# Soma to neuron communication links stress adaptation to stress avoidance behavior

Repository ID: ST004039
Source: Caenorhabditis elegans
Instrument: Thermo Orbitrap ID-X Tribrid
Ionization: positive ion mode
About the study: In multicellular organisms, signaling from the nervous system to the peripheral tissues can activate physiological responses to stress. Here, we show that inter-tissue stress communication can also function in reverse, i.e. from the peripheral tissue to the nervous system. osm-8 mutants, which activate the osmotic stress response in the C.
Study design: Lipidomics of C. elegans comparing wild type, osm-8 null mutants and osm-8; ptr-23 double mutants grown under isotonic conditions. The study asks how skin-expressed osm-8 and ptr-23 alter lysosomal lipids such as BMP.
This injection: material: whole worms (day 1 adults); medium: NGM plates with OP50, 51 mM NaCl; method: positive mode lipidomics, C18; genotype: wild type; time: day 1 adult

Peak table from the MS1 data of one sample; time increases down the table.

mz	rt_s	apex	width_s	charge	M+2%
350.2173	910	2.8e5	26	-	-
408.2591	910	2.4e5	26	-	-
332.2068	910	2.2e5	29	-	-
418.2435	910	2.2e5	30	-	-
306.1911	910	1.9e5	26	-	-
344.2067	910	1.9e5	32	-	-
525.5605	912	2.1e6	8	1	7
657.6029	912	9.9e5	8	1	-
702.6606	912	8.7e5	6	1	-
489.5394	912	8.3e5	8	1	-
679.5847	912	8.1e5	6	1	-
622.5406	912	7.8e5	9	1	-
830.6724	912	5.5e5	11	1	15
700.6446	912	2.7e5	9	1	-
1472.1040	912	2.4e5	8	1	49
815.6617	912	2.3e5	14	1	-
392.2644	912	2.0e5	26	-	-
1494.1266	912	1.9e5	5	-	-
782.5699	913	3.8e5	8	1	-
688.5873	913	3.6e5	11	1	-
794.6028	913	3.2e5	8	1	-
821.6751	913	2.1e5	8	1	-
766.5746	915	8.3e5	12	1	21
872.6839	915	8.1e5	8	1	24
684.2030	915	3.3e5	8	1	-
678.5433	915	2.9e5	8	1	-
784.6219	915	2.0e5	8	-	-
816.6381	916	2.3e6	11	-	-
811.6292	916	1.4e6	14	1	-
744.5538	916	7.0e5	9	1	-
789.5993	916	6.4e5	8	1	-
754.6186	918	4.7e5	8	1	-
847.7002	918	4.4e5	11	1	14
1489.1407	918	2.9e5	6	-	-
1490.1123	920	6.5e5	8	1	48
789.5711	920	3.5e5	9	-	-
788.6542	920	3.2e5	12	-	-
1462.1194	920	2.1e5	18	1	-
796.6208	921	7.9e5	9	1	16
702.5434	921	7.1e5	8	1	-
1464.0974	921	3.5e5	6	1	35
780.5510	921	2.5e5	14	1	-
789.5825	921	2.4e5	8	-	-
672.5563	923	1.1e6	9	1	-
759.6369	924	1.8e6	9	1	11
544.4935	924	1.7e6	6	1	-
810.5977	924	1.5e6	9	1	14
572.5249	924	4.1e5	6	-	-
651.4959	924	2.3e5	8	-	-
674.5725	924	2.1e5	8	1	-
721.5068	926	2.1e5	35	1	-
770.5691	927	9.7e5	8	1	-
717.5904	927	8.6e5	9	1	13
1432.1099	927	3.9e5	6	1	-
738.5664	929	1.5e6	8	1	17
750.5401	929	1.1e6	9	1	-
650.5719	929	5.7e5	8	1	-
1486.1208	929	5.3e5	8	1	62
766.5979	929	5.2e5	6	1	-
627.4959	929	4.2e5	9	-	-
779.5930	929	3.7e5	6	-	-
901.7113	929	3.1e5	20	1	-
628.4993	929	3.0e5	14	1	-
829.6785	929	2.7e5	9	-	-
853.6503	929	2.6e5	8	-	-
720.5537	930	1.8e6	8	1	12
775.6322	930	8.8e5	8	1	15
815.6625	930	7.9e5	9	1	-
495.5135	930	5.3e5	8	-	-
477.5029	930	4.7e5	8	-	-
1482.1259	930	3.7e5	6	1	54
336.2016	930	3.0e5	180	-	-
728.5157	930	2.8e5	8	-	-
540.5714	930	2.7e5	6	-	-
1448.1048	930	2.4e5	6	1	-
1418.0949	932	4.5e5	6	1	50
686.5718	933	1.3e6	6	1	-
584.5249	933	9.5e5	9	1	-
786.6367	933	6.7e5	8	1	-
730.6553	933	3.7e5	8	1	-
589.4802	933	3.6e5	8	1	-
714.6033	933	2.6e5	6	-	-
612.5567	933	1.9e5	6	-	-
840.6474	935	1.4e6	8	1	15
838.6322	935	1.2e6	8	1	-
784.5850	936	2.4e6	8	1	-
760.6215	936	2.4e6	9	1	13
700.5512	936	5.0e5	8	1	-
784.6193	936	3.3e5	9	1	-
796.5848	938	2.4e6	8	1	12
766.5743	938	1.3e6	8	1	-
774.6006	938	1.2e6	9	1	-
705.5623	938	8.8e5	8	-	-
836.6135	938	8.1e5	12	1	-
758.6053	938	6.3e5	11	1	-
688.6083	938	3.0e5	6	-	-
434.2748	938	2.1e5	24	-	-
348.2380	938	1.9e5	26	-	-
747.6011	939	2.0e6	9	1	12
768.5904	939	1.1e6	9	1	14
